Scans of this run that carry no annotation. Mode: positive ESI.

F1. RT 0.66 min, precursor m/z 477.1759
276.0748|100; 258.0648|46; 477.1752|28; 218.0691|13; 294.0832|13; 200.0592|12; 277.0787|10; 146.0117|9; 459.1651|8; 236.0800|7; 128.0013|5; 259.0691|5; 240.0512|5

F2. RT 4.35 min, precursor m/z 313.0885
156.0761|100; 156.0107|36; 108.0424|33; 311.0828|24; 154.0607|18; 218.0222|16; 245.1021|15; 155.0655|11; 230.0804|10; 92.0508|9; 157.0745|9; 173.0591|8; 141.0531|8; 159.0630|7

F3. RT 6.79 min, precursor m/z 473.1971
337.2749|100; 306.2781|23; 473.1934|14; 337.2080|10; 95.0877|7; 155.0117|7; 455.1838|6; 81.0696|6; 216.0602|5

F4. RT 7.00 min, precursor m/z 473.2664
433.2310|100; 313.2727|63; 449.1984|38; 308.9447|18; 467.2073|16; 434.2355|14; 415.2211|11; 364.9725|11; 290.9337|11; 314.2753|10; 195.0021|10; 136.9296|9; 210.9679|9; 228.9773|8

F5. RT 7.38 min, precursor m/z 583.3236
184.0717|100; 155.0099|28; 341.3055|12; 580.3605|12; 98.9830|5; 558.0129|5; 124.9947|4

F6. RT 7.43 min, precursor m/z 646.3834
341.3046|100; 560.3358|38; 188.0907|29; 342.3083|22; 542.3254|14; 561.3385|11; 220.0362|9; 152.0689|8; 140.0690|8; 294.0726|8; 122.0590|7; 206.1014|7; 590.3441|6; 170.0800|5

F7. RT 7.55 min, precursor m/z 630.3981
546.3539|100; 188.0906|98; 220.0359|49; 122.0583|45; 152.0679|41; 547.3599|41; 140.0688|27; 544.3414|26; 528.3466|25; 170.0785|19; 184.0740|17; 206.1027|16; 134.0606|14; 548.3646|12

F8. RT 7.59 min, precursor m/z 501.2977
461.2634|100; 341.3038|50; 477.2282|30; 308.9444|13; 462.2688|13; 443.2531|12; 342.3071|11; 195.0019|11; 495.2391|10; 478.2294|9; 364.9709|9; 459.2185|8; 136.9293|6; 290.9342|6

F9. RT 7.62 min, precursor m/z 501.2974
461.2639|100; 341.3043|49; 477.2274|27; 308.9438|16; 462.2667|14; 195.0021|10; 443.2515|10; 342.3082|9; 495.2384|9; 459.2198|8; 364.9734|8; 290.9356|7; 478.2323|6; 381.2968|6

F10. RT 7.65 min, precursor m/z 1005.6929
524.3711|100; 525.3741|28; 184.0721|12; 526.3766|5; 104.1058|5

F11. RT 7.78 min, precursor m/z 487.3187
447.2852|100; 445.2687|77; 176.9923|17; 446.2676|13; 463.2441|13; 448.2875|11; 367.3159|10; 120.9653|9; 195.0030|9; 427.2509|7; 429.2741|6; 481.2649|5; 461.2469|5; 228.9771|5

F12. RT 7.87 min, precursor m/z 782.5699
184.0729|100; 146.9799|99; 782.5690|73; 723.4954|56; 599.4992|41; 577.5198|37; 724.4996|21; 600.5051|20; 578.5223|16; 86.0963|13; 504.3457|10; 601.5027|8; 185.0756|5; 478.3374|5

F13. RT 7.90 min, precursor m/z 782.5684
184.0723|100; 782.5670|72; 146.9808|70; 723.4938|46; 599.5001|32; 577.5161|23; 724.4946|22; 600.5051|20; 578.5175|10; 504.3409|9; 725.5023|5; 86.0961|5; 478.3322|5; 467.2535|5

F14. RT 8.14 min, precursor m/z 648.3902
184.0726|100; 507.3675|35; 508.3731|18; 149.0592|6; 395.3159|5; 341.3072|5; 185.0753|5; 167.0668|5; 339.2202|4

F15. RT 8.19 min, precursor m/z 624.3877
622.0288|100; 540.0051|10; 477.9884|4

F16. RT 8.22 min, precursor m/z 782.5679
184.0725|100; 782.5678|81; 146.9809|79; 723.4965|51; 599.5018|43; 577.5200|24; 724.4993|19; 600.5037|19; 578.5229|15; 86.0957|10; 504.3472|8; 725.5042|6; 601.5101|5; 185.0744|4

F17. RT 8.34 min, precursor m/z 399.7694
339.2202|100; 321.2075|32; 313.2038|28; 163.0132|28; 86.0954|21; 331.2159|20; 357.2321|20; 340.2238|19; 124.9984|15; 184.0728|13; 322.2126|11; 295.1970|7; 251.1198|7; 180.9552|6

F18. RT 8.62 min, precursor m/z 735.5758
379.2819|100; 184.0722|72; 380.2863|25; 185.0760|5

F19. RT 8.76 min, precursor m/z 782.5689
184.0723|100; 782.5690|60; 146.9804|56; 723.4941|37; 599.5006|36; 577.5186|24; 724.4977|18; 600.5018|14; 578.5190|8; 86.0959|5; 725.5066|5; 504.3446|5

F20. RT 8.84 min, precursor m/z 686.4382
545.4178|100; 546.4231|51; 341.3051|22; 163.1102|19; 147.0775|18; 184.0734|13; 279.1566|11; 121.0635|11; 205.1240|9; 187.1079|7; 122.0686|7; 145.0982|7; 248.1647|6; 547.4351|6

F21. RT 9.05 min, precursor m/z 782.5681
146.9801|100; 184.0723|83; 782.5674|72; 723.4952|50; 599.5015|48; 577.5191|32; 724.4955|23; 600.5055|22; 578.5219|17; 86.0954|9; 467.2533|6; 725.5016|5

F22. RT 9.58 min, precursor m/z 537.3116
537.3106|100; 282.2818|20; 264.2669|6; 535.4323|6; 534.4381|6; 265.2732|5; 299.3000|5

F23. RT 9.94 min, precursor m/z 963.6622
963.6671|100; 309.2780|18; 641.5151|16; 305.9791|15; 625.5219|12; 901.7271|9; 903.7403|8; 341.3037|7; 184.0707|7; 324.9984|6; 306.9814|5; 754.2902|5; 960.4605|5

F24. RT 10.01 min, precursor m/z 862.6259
264.2679|100; 184.0721|67; 520.5085|51; 521.5130|21; 265.2712|16; 282.2784|15; 682.5609|14; 502.4956|12; 844.6177|9; 207.9976|7; 503.5009|7; 252.2664|6; 683.5647|5; 845.6177|5

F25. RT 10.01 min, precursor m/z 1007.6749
536.5045|100; 264.2678|56; 518.4923|54; 537.5067|41; 274.0916|34; 308.2951|25; 519.4952|19; 506.4919|17; 292.1029|16; 698.5609|13; 265.2682|12; 603.5328|11; 309.2819|10; 282.2784|10

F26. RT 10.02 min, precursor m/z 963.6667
963.6685|100; 309.2773|19; 310.2812|7; 341.3023|7; 902.7352|6; 625.5239|6; 184.0740|5; 305.9736|5

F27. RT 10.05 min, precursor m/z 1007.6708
536.5038|100; 264.2683|69; 518.4938|57; 274.0915|40; 537.5063|31; 519.4973|21; 506.4903|19; 308.2939|15; 292.1028|13; 252.2686|13; 265.2708|11; 698.5594|11; 603.5372|9; 282.2761|9

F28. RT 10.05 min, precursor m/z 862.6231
184.0729|100; 264.2684|16; 207.9969|11; 520.5067|8; 185.0752|6

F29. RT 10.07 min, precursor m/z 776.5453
184.0723|100; 601.5190|27; 602.5231|12; 185.0759|7; 535.4374|6; 341.3064|4; 617.5167|4

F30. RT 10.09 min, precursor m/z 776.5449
184.0723|100; 601.5191|32; 602.5225|14; 185.0755|8; 617.5145|6; 535.4354|5; 341.3048|4

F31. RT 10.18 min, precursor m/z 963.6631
963.6696|100; 309.2819|25; 184.0722|8; 641.5152|8; 310.2823|6; 625.5128|6; 901.7582|6; 305.9789|5; 220.0349|5; 642.5056|5

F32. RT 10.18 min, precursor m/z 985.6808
985.6845|100; 308.2942|61; 282.2791|47; 309.2812|27; 577.5165|26; 603.5342|25; 264.2693|18; 578.5133|14; 520.5065|13; 604.5385|12; 310.2834|10; 184.0740|10; 405.9060|8; 265.2454|6

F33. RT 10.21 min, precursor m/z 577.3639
264.2677|100; 282.2797|26; 265.2717|22; 520.5057|19; 274.0902|16; 121.0282|15; 574.5028|12; 521.5136|10; 197.0449|10; 252.2676|9; 256.0815|9; 167.0342|9; 283.2838|8; 196.0578|8

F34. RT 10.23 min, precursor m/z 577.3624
264.2668|100; 274.0905|21; 574.5004|19; 265.2685|16; 167.0315|14; 252.2653|13; 197.0430|13; 121.0263|13; 575.5074|12; 282.2787|11; 520.5095|8; 151.0392|8; 521.5142|7; 166.0475|6

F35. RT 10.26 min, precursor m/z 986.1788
986.1806|100; 308.2943|19; 282.2779|17; 309.2824|15; 577.5233|11; 603.5327|8; 310.2793|6; 405.9046|5; 283.2808|5; 578.5060|4

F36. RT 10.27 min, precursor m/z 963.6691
963.6707|100; 309.2778|25; 738.5508|6; 310.2769|4; 902.7425|4; 901.7229|4; 737.5267|3

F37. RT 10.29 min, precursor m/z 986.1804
986.1833|100; 308.2938|16; 577.5199|12; 603.5364|12; 309.2820|10; 282.2780|7; 578.5287|6; 604.5458|4; 310.2856|4; 283.2732|4

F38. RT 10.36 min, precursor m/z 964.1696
964.1702|100; 309.2773|12; 310.2816|2; 265.2471|2

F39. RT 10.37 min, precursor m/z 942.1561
942.1547|100; 326.0619|22; 309.2803|20; 290.0385|8; 310.2840|6; 645.4869|5; 184.0731|5; 743.4594|4; 623.4982|4; 206.0153|3; 164.0073|3; 939.6166|3; 308.0530|3; 939.7672|3

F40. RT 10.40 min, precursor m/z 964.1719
964.1680|100; 309.2784|13; 310.2822|4; 184.0741|2; 962.6049|2; 902.7203|2; 903.7259|2; 283.2636|1

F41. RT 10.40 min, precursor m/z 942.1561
942.1555|100; 326.0626|14; 309.2780|10; 290.0354|6; 310.2806|5; 743.4586|4; 786.4895|3; 645.4798|3; 184.0724|3; 305.9785|2; 912.5540|2; 930.5881|2; 940.6509|2

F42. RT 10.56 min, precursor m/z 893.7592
429.3720|100; 430.3750|28; 165.0906|14; 431.3742|5

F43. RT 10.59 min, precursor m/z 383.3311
383.3307|100; 161.0954|15; 175.1120|13; 247.2427|12; 149.0924|10; 135.1189|7; 149.1349|7; 163.1071|7; 365.3161|6; 225.1665|6; 162.0972|5; 147.1195|5; 163.1490|5; 95.0842|4

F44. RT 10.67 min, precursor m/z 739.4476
311.0799|100; 597.4873|79; 739.4462|45; 165.0899|33; 598.4910|31; 313.2733|28; 312.0834|14; 428.3637|14; 156.0761|9; 599.4955|8; 328.2619|6; 166.0923|6; 239.2356|6; 314.2756|5

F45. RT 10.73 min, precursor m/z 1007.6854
1007.6951|100; 309.2795|13; 920.1401|9; 919.6403|7; 920.6417|6; 929.1293|5; 308.2957|4

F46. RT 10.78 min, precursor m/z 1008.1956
1008.1971|100; 309.2771|10; 920.1275|4; 942.1441|4; 963.6579|4

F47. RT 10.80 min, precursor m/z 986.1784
986.1816|100; 309.2764|9

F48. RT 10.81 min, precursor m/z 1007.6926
1007.6935|100; 309.2795|12; 920.6420|8; 929.1541|8; 928.6372|6; 283.2585|5; 1004.2403|5

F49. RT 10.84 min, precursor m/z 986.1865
986.1846|100; 309.2748|18; 310.2805|5

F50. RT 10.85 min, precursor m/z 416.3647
151.0740|100; 416.3642|24; 150.0664|23; 191.1069|18; 152.0782|13

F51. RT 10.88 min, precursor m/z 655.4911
655.4912|100; 317.2066|14; 373.2357|6; 321.2398|6; 374.2441|5

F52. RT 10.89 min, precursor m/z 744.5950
264.2682|100; 184.0723|35; 546.5282|25; 564.5395|17; 252.2675|16; 265.2717|15; 547.5318|14; 282.2791|12; 726.5916|10; 534.5257|10; 548.5356|7; 300.2888|6; 565.5344|5; 535.5283|4

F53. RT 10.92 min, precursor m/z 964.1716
964.1699|100; 309.2780|12; 310.2792|3; 902.7280|2; 326.0620|2

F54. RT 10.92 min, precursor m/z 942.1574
942.1575|100; 309.2791|14; 636.5437|3; 310.2790|3; 637.5231|2

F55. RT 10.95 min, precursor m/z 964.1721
964.1698|100; 309.2780|10; 902.7393|2; 961.6272|2

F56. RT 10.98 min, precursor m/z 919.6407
919.6400|100; 309.2774|20; 310.2813|8; 917.7048|4

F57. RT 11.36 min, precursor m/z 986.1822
986.1816|100; 309.2798|8; 310.2797|2; 919.6377|2; 920.1441|2

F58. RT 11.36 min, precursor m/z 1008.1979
1008.1945|100; 309.2769|9; 1006.6719|4; 942.6576|3; 964.1696|3; 920.6467|3; 942.1388|3; 941.6508|2

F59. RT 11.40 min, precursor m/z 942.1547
942.1550|100; 309.2797|6; 310.2885|2; 265.2546|2; 938.1515|1; 938.9501|1

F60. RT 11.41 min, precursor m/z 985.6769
985.6802|100; 309.2773|6; 981.6775|2; 919.6438|2

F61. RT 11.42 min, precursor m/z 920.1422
920.1414|100; 309.2787|7; 299.0594|3

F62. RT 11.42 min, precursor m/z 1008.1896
1008.1934|100; 309.2771|9; 941.6535|5; 942.1669|5; 310.2772|3

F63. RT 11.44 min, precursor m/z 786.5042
645.4847|100; 786.5067|74; 743.4617|51; 164.0065|50; 646.4893|48; 623.5032|34; 184.0733|32; 744.4669|29; 120.9643|21; 784.4890|12; 647.4916|11; 624.5049|11; 487.2213|10; 145.9969|6

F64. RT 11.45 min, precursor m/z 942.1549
942.1569|100; 309.2801|9; 808.4965|3; 310.2813|2; 939.9459|2; 940.6143|2

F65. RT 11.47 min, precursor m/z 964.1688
964.1686|100; 309.2770|7; 960.6454|5; 960.1362|2; 961.1362|2; 961.6544|1

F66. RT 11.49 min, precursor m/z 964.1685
964.1703|100; 309.2784|8; 960.1441|2; 960.6471|2; 961.1517|1; 311.2894|1

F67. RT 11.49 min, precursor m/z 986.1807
986.1805|100; 309.2780|6; 983.7021|3; 919.6265|2; 310.2812|2; 808.4912|1

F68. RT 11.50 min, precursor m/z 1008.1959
1008.1955|100; 309.2785|9; 1006.6751|4; 920.6520|3; 942.6614|3; 375.4222|3

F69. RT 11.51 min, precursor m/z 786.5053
645.4858|100; 786.5058|75; 164.0075|60; 743.4625|52; 646.4884|46; 623.5031|35; 120.9652|26; 744.4658|25; 624.5070|19; 647.4896|11; 184.0715|10; 745.4672|6; 415.2212|6; 487.2206|6

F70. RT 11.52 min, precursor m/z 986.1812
986.1819|100; 309.2795|7; 310.2819|2; 265.2535|2; 982.6382|2; 983.6694|2; 982.1781|2

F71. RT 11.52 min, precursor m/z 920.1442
920.1401|100; 309.2780|8; 917.6360|3; 265.2512|2; 917.1451|2

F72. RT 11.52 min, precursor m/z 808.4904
808.4868|100; 639.4927|16; 184.0717|11; 167.9771|6; 552.2428|5; 487.2211|5; 373.2086|4; 806.5325|4; 480.2523|4; 640.4875|4; 185.9885|4; 415.2147|3

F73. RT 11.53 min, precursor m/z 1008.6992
1008.7001|100; 309.2767|16; 1007.1763|6

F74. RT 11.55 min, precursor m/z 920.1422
920.1414|100; 309.2801|4; 918.6240|2; 917.6325|2; 310.2796|2

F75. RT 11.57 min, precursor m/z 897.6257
897.6276|100; 309.2748|7; 895.7378|7

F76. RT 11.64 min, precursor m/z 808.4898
808.4846|100; 373.2134|9; 487.2222|7; 552.2453|7; 167.9793|6; 184.0731|6; 639.4958|6; 480.2472|5; 415.2170|5; 749.5140|4; 301.2137|3; 640.5084|3; 374.2206|2; 553.2560|2

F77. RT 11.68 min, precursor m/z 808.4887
808.4873|100; 487.2241|8; 552.2495|7; 185.9879|6; 373.2085|6; 167.9783|5; 480.2455|4; 184.0749|4; 765.4440|3; 146.9769|3; 806.5546|3; 553.2477|3; 415.2286|3; 374.2165|3

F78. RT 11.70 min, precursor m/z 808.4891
808.4868|100; 167.9784|9; 487.2224|7; 552.2472|6; 373.2088|5; 480.2437|4; 301.2118|4; 184.0741|3; 185.9855|3; 806.8715|2; 415.2263|2; 765.4456|2; 625.5084|2; 488.2273|2

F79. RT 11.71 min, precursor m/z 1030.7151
1030.7107|100; 309.2789|11; 1028.6858|6; 1029.1980|4; 311.2950|4; 942.6783|4

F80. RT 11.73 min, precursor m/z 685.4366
685.4379|100; 685.3423|2

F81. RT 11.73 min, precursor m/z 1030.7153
1030.7122|100; 309.2815|6; 1028.7208|6; 1027.0229|5

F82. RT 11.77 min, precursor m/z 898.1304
898.1298|100; 309.2772|5; 326.0638|5

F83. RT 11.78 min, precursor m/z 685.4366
685.4363|100

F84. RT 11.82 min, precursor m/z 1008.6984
1008.7014|100; 309.2765|10; 1006.6815|5

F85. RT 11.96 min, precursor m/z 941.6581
941.6558|100; 309.2753|6; 938.1510|2

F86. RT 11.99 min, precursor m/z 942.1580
942.1566|100; 309.2760|5

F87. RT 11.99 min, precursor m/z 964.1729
964.1705|100; 309.2787|7

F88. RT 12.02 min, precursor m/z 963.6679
963.6667|100; 309.2787|5; 959.6681|4

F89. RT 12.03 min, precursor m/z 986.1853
986.1855|100; 309.2786|7; 310.2763|4; 984.1638|4

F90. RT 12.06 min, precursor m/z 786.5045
645.4860|100; 786.5065|67; 164.0070|54; 646.4866|50; 743.4633|49; 623.5007|36; 120.9656|31; 744.4651|26; 624.5076|16; 647.4858|8; 184.0718|8; 487.2249|8; 745.4688|6; 415.2223|5

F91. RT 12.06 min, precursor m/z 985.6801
985.6797|100; 309.2812|10; 982.1757|6; 983.6566|6; 981.6793|5

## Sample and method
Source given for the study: food metagenome
Instrument: maXis
Study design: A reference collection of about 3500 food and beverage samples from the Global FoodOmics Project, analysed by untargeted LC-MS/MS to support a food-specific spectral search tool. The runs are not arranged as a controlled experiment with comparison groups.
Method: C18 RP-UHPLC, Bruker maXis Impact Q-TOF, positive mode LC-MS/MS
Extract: ethanol
Material: food and beverage
Title: Global Foodomics dataset 3500
MassIVE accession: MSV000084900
